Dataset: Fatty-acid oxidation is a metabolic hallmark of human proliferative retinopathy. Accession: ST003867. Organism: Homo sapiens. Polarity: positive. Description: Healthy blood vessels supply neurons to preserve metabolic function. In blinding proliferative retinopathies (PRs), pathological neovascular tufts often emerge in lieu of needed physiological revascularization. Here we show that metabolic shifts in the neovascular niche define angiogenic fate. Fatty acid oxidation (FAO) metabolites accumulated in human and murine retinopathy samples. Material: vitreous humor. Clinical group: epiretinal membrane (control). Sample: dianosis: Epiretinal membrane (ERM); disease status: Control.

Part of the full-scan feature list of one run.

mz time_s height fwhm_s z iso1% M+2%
409.331 104 1.0e5 4 - - -
561.413 104 1.0e5 3 - - -
500.249 104 1.0e5 6 - - -
576.374 104 9.3e4 2 - - -
123.080 105 9.8e5 5 - - -
353.139 105 3.3e5 3 - - -
397.331 105 2.1e5 4 - - -
511.194 105 1.9e5 4 - - -
265.253 105 1.5e5 7 - - -
441.321 105 1.3e5 7 - - -
285.221 105 1.3e5 6 - - -
297.058 105 1.2e5 3 - - -
411.311 105 1.1e5 4 - - -
427.306 105 9.4e4 3 - - -
482.405 105 7.5e4 4 - - -
321.167 106 1.3e6 4 1 14 -
378.212 106 5.7e5 6 - - -
504.280 106 5.3e5 4 - - -
207.174 106 5.1e5 12 - - -
283.263 106 5.0e5 5 1 18 -
327.078 106 4.9e5 4 - - -
255.232 106 4.3e5 6 - - -
225.185 106 3.5e5 12 - - -
271.227 106 3.3e5 5 - - -
287.237 106 3.0e5 5 - - -
221.117 106 2.8e5 11 - - -
277.180 106 2.5e5 10 - - -
294.206 106 2.4e5 4 - - -
327.253 106 1.9e5 8 - - -
211.206 106 1.4e5 8 - - -
155.143 106 1.3e5 9 - - -
193.195 106 1.1e5 8 - - -
257.211 106 1.1e5 3 - - -
395.316 106 9.1e4 6 - - -
360.180 106 7.8e4 3 - - -
281.102 106 6.4e5 6 - - -
446.239 106 5.5e5 4 1 26 -
293.117 106 5.0e5 5 - - -
253.216 106 4.8e5 8 - - -
273.185 106 4.7e5 5 - - -
105.034 106 3.2e5 7 - - -
137.132 106 3.2e5 13 - - -
734.277 106 3.1e5 4 1 42 -
156.138 106 2.9e5 6 - - -
307.263 106 2.2e5 7 - - -
235.206 106 2.0e5 10 - - -
254.211 106 1.7e5 4 - - -
177.164 106 1.6e5 13 - - -
562.322 106 1.6e5 5 - - -
341.269 106 1.6e5 7 - - -
518.260 106 1.5e5 4 - - -
365.305 106 1.3e5 6 - - -
553.390 106 1.2e5 4 - - -
383.279 106 1.2e5 6 - - -
291.268 106 1.2e5 6 - - -
397.295 106 1.0e5 2 - - -
405.336 106 8.7e4 6 - - -
351.326 106 8.6e4 6 - - -
442.171 107 1.2e6 4 1 24 -
116.053 107 1.1e6 7 - - -
297.242 107 8.1e5 7 1 18 -
578.260 107 6.4e5 5 1 33 -
241.216 107 6.2e5 5 1 17 -
206.154 107 4.1e5 5 - - -
273.221 107 3.3e5 8 - - -
267.232 107 3.2e5 9 - - -
355.284 107 3.1e5 4 - - -
425.144 107 2.8e5 3 - - -
337.274 107 2.3e5 8 - - -
583.215 107 2.2e5 3 - - -
305.248 107 2.0e5 8 - - -
315.123 107 2.0e5 4 - - -
177.055 107 1.8e5 5 - - -
237.221 107 1.8e5 7 - - -
303.232 107 1.7e5 9 - - -
325.274 107 1.6e5 6 - - -
301.216 107 1.6e5 8 - - -
314.269 107 1.5e5 4 - - -
512.416 107 1.4e5 2 - - -
251.237 107 1.3e5 7 - - -
485.239 107 1.3e5 5 - - -
284.222 107 1.2e5 2 - - -
370.150 107 1.2e5 4 - - -
233.226 107 1.1e5 4 - - -
363.289 107 1.1e5 3 - - -
393.300 107 1.1e5 4 - - -
526.432 107 1.1e5 80 - - -
207.211 107 1.0e5 5 - - -
425.326 107 1.0e5 6 - - -
259.169 107 1.0e5 5 - - -
167.034 107 1.1e6 4 - - -
362.217 107 5.1e5 8 - - -
614.244 107 5.0e5 4 1 26 -
430.244 107 4.8e5 5 - - -
502.264 107 3.7e5 7 - - -
263.128 107 3.5e5 6 - - -
298.165 107 2.7e5 5 - - -
291.232 107 2.1e5 9 - - -
233.190 107 2.0e5 14 - - -
367.284 107 1.5e5 5 - - -
525.197 107 1.5e5 3 - - -
251.070 107 1.4e5 3 - - -
379.284 107 1.0e5 5 - - -
257.190 107 9.9e4 6 - - -
163.039 108 6.2e5 4 - - -
335.219 108 4.6e5 4 - - -
165.164 108 2.7e5 9 - - -
283.227 108 2.2e5 8 - - -
452.228 108 2.0e5 2 - - -
259.206 108 1.8e5 6 - - -
261.112 108 1.6e5 4 - - -
307.227 108 1.4e5 8 - - -
331.094 108 1.4e5 3 - - -
381.300 108 1.2e5 3 - - -
353.269 108 1.2e5 9 - - -
261.221 108 1.2e5 4 - - -
277.216 108 1.2e6 4 1 17 -
452.322 108 1.1e6 4 1 20 -
313.237 108 1.1e6 5 1 17 -
341.196 108 6.9e5 9 1 22 -
289.216 108 6.2e5 4 1 21 -
270.279 108 4.9e5 4 - - -
239.201 108 3.5e5 9 - - -
435.201 108 3.4e5 4 - - -
316.212 108 2.5e5 8 - - -
597.218 108 2.1e5 4 - - -
339.253 108 1.8e5 4 - - -
97.101 108 1.8e5 13 - - -
293.248 108 1.7e5 7 - - -
325.237 108 1.7e5 7 - - -
225.091 108 1.7e5 4 - - -
299.222 108 1.6e5 7 - - -
355.248 108 1.5e5 5 - - -
147.080 108 1.4e5 8 - - -
358.295 108 1.3e5 4 - - -
286.098 108 1.0e5 3 - - -
227.200 109 9.5e5 5 1 13 -
85.076 109 6.8e5 3 - - -
324.196 109 5.1e5 4 - - -
251.201 109 4.2e5 13 - - -
81.070 109 4.0e5 17 - - -
151.148 109 3.9e5 12 - - -
269.211 109 3.8e5 9 - - -
283.079 109 3.7e5 4 - - -
213.185 109 3.3e5 6 - - -
271.206 109 3.2e5 6 - - -
361.237 109 3.0e5 8 - - -
113.096 109 2.9e5 13 - - -
157.122 109 2.3e5 14 - - -
223.206 109 2.1e5 7 - - -
287.201 109 2.0e5 5 - - -
323.258 109 1.8e5 8 - - -
492.223 109 1.7e5 3 - - -
341.232 109 1.7e5 5 - - -
315.196 109 1.6e5 5 - - -
205.195 109 1.6e5 9 - - -
195.174 109 1.5e5 13 - - -
183.174 109 1.4e5 9 - - -
289.253 109 1.2e5 6 - - -
215.143 109 1.0e5 5 - - -
458.275 109 9.8e4 3 - - -
247.206 109 9.6e4 5 - - -
267.195 109 1.1e6 5 1 19 -
322.180 109 1.1e6 4 1 25 -
180.102 109 6.8e5 3 - - -
194.118 109 4.5e5 5 - - -
191.179 109 4.4e5 9 - - -
317.207 109 4.2e5 4 - - -
135.117 109 4.2e5 10 - - -
265.216 109 3.7e5 7 - - -
285.206 109 2.9e5 7 - - -
293.211 109 2.5e5 9 - - -
263.201 109 2.3e5 8 - - -
346.222 109 2.2e5 8 - - -
620.364 109 1.9e5 4 - - -
553.187 109 1.9e5 5 - - -
275.201 109 1.6e5 9 - - -
115.039 109 1.6e5 5 - - -
351.253 109 1.3e5 6 - - -
337.237 109 1.3e5 5 - - -
219.195 110 8.8e5 4 - - -
237.185 110 7.3e5 7 1 15 -
255.195 110 4.4e5 5 - - -
221.190 110 3.8e5 7 - - -
209.190 110 3.5e5 8 - - -
311.222 110 2.8e5 8 - - -
281.211 110 2.8e5 7 - - -
327.217 110 2.6e5 7 - - -
263.164 110 2.6e5 8 - - -
251.128 110 2.4e5 10 - - -
141.127 110 2.3e5 10 - - -
241.180 110 2.2e5 7 - - -
284.141 110 2.1e5 3 - - -
408.223 110 1.9e5 7 - - -
247.169 110 1.6e5 10 - - -
275.237 110 1.5e5 7 - - -
436.254 110 1.4e5 8 - - -
402.249 110 1.3e5 5 - - -
231.138 110 1.1e5 8 - - -
187.148 110 1.0e5 7 - - -
